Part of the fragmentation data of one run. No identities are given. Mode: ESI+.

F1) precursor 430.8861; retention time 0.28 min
125.002 = 3%
208.927 = 12%
209.911 = 2%
211.092 = 4%
228.101 = 2%
261.033 = 3%
265.265 = 3%
271.113 = 2%
312.390 = 2%
317.706 = 2%
318.964 = 52%
320.150 = 6%
320.971 = 100%
321.982 = 2%
327.205 = 2%
341.174 = 4%
342.143 = 12%
343.094 = 24%
345.205 = 2%
349.105 = 4%
358.688 = 3%
359.972 = 5%
361.002 = 5%
367.020 = 2%
370.840 = 2%
373.160 = 3%
375.214 = 2%
377.334 = 2%
384.348 = 2%
386.729 = 9%
389.790 = 2%
393.168 = 2%
413.280 = 7%
414.316 = 9%
418.430 = 2%
426.850 = 2%

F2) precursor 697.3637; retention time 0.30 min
250.141 = 11%
305.271 = 36%
323.154 = 67%
326.395 = 16%
340.022 = 42%
367.821 = 11%
387.939 = 14%
405.854 = 11%
410.823 = 11%
413.127 = 11%
439.997 = 11%
457.509 = 11%
476.171 = 11%
494.471 = 28%
512.766 = 26%
535.245 = 12%
537.240 = 33%
567.369 = 18%
582.133 = 15%
582.912 = 35%
599.373 = 22%
606.610 = 13%
608.063 = 18%
612.244 = 11%
621.254 = 12%
634.873 = 31%
635.667 = 48%
637.349 = 42%
637.978 = 15%
649.902 = 22%
653.882 = 33%
673.867 = 12%
677.328 = 24%
678.274 = 17%
679.124 = 64%
680.292 = 100%

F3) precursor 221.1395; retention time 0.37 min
63.030 = 6%
95.092 = 11%
107.002 = 13%
112.005 = 4%
116.959 = 23%
137.000 = 10%
146.973 = 9%
149.960 = 6%
150.923 = 4%
161.082 = 18%
163.162 = 14%
177.210 = 31%
178.072 = 14%
178.990 = 26%
180.013 = 23%
185.081 = 17%
193.085 = 28%
203.175 = 100%
204.196 = 9%
204.929 = 4%
212.766 = 4%
214.091 = 4%

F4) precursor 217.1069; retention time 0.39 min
83.081 = 4%
89.063 = 2%
90.985 = 2%
99.964 = 10%
110.983 = 10%
116.927 = 7%
121.048 = 8%
129.036 = 15%
144.069 = 2%
145.050 = 5%
155.101 = 61%
155.850 = 2%
157.033 = 20%
157.974 = 12%
163.110 = 3%
173.031 = 100%
174.160 = 2%
175.838 = 21%
187.956 = 3%
191.893 = 3%
199.034 = 64%
200.149 = 8%
204.821 = 2%

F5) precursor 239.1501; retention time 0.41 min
85.054 = 6%
89.068 = 40%
106.956 = 4%
109.042 = 4%
123.037 = 7%
125.049 = 5%
133.064 = 39%
135.047 = 11%
138.898 = 8%
141.044 = 5%
142.955 = 10%
145.019 = 4%
146.927 = 5%
150.969 = 15%
153.076 = 4%
154.997 = 8%
156.914 = 12%
161.029 = 11%
163.050 = 25%
164.817 = 10%
169.070 = 9%
177.022 = 29%
179.004 = 17%
182.102 = 14%
183.109 = 17%
193.104 = 20%
195.117 = 25%
196.118 = 5%
197.054 = 22%
197.981 = 14%
198.932 = 11%
203.235 = 20%
208.992 = 7%
211.082 = 12%
221.060 = 100%
222.006 = 12%

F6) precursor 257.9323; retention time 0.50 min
81.075 = 18%
125.031 = 15%
142.008 = 9%
145.068 = 5%
147.122 = 15%
154.096 = 9%
160.021 = 7%
165.155 = 4%
175.916 = 22%
181.141 = 12%
185.121 = 16%
197.067 = 20%
198.990 = 10%
200.081 = 14%
214.156 = 4%
215.182 = 8%
222.177 = 15%
227.094 = 9%
229.202 = 6%
239.122 = 7%
240.284 = 84%
241.191 = 100%
243.291 = 5%
255.910 = 4%

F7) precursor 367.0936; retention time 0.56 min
79.090 = 3%
85.088 = 2%
113.152 = 2%
123.136 = 6%
125.009 = 3%
133.014 = 3%
150.846 = 4%
156.940 = 4%
161.151 = 4%
181.171 = 3%
183.167 = 3%
189.240 = 3%
197.192 = 4%
213.073 = 2%
219.206 = 6%
223.186 = 5%
233.172 = 4%
241.181 = 2%
265.333 = 3%
282.271 = 14%
283.043 = 10%
295.215 = 4%
304.905 = 3%
307.204 = 18%
308.096 = 4%
309.105 = 100%
310.076 = 14%
318.870 = 4%
322.971 = 10%
325.866 = 3%
331.389 = 6%
338.793 = 7%
340.211 = 61%
340.994 = 8%
349.289 = 45%
350.163 = 3%

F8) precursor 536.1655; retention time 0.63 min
99.114 = 5%
100.882 = 5%
128.952 = 5%
132.068 = 5%
147.066 = 16%
149.045 = 55%
185.803 = 6%
209.113 = 5%
221.085 = 11%
223.065 = 14%
233.009 = 7%
281.052 = 100%
299.061 = 69%
326.969 = 12%
341.015 = 13%
344.978 = 8%
415.037 = 52%
424.977 = 5%

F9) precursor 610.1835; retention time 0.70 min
122.133 = 7%
132.963 = 7%
149.045 = 10%
202.018 = 6%
215.914 = 6%
221.085 = 33%
249.135 = 6%
266.999 = 9%
281.051 = 13%
285.009 = 25%
299.060 = 13%
355.070 = 100%
358.785 = 7%
360.361 = 6%
371.699 = 7%
400.987 = 16%
402.868 = 6%
415.029 = 6%
419.941 = 6%
543.879 = 7%
549.885 = 6%

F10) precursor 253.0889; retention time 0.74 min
59.015 = 7%
81.052 = 20%
83.048 = 7%
96.976 = 17%
105.059 = 6%
109.114 = 14%
112.090 = 13%
123.131 = 5%
137.098 = 16%
139.125 = 15%
143.041 = 12%
147.125 = 8%
149.064 = 16%
151.133 = 31%
157.095 = 10%
163.171 = 26%
165.183 = 23%
169.136 = 16%
177.075 = 24%
178.139 = 8%
179.154 = 5%
180.134 = 12%
189.244 = 9%
191.205 = 13%
193.165 = 44%
194.963 = 70%
196.199 = 16%
197.244 = 26%
207.167 = 71%
209.124 = 21%
209.984 = 10%
211.113 = 35%
211.995 = 12%
217.192 = 100%
225.180 = 37%
236.143 = 26%

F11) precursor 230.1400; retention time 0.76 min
117.053 = 5%
147.033 = 18%
170.069 = 40%
184.110 = 11%
188.045 = 40%
212.200 = 97%
213.205 = 100%
216.177 = 8%

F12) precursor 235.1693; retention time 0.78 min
128.954 = 82%
129.021 = 2%
134.051 = 2%
179.107 = 3%
193.021 = 5%
212.897 = 2%
217.195 = 2%
235.169 = 100%

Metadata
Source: Homo sapiens
Mass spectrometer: LTQ Orbitrap Velos
Preparation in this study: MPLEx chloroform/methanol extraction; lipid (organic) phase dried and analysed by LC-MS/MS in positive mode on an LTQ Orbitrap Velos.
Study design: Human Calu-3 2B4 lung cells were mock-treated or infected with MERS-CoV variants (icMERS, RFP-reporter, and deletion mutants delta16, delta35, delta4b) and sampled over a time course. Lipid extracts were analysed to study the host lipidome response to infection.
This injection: treatment: icMERS-CoV infection; material: Calu-3 2B4 cells; method: lipidomics, positive mode; time: 0 hours
Title: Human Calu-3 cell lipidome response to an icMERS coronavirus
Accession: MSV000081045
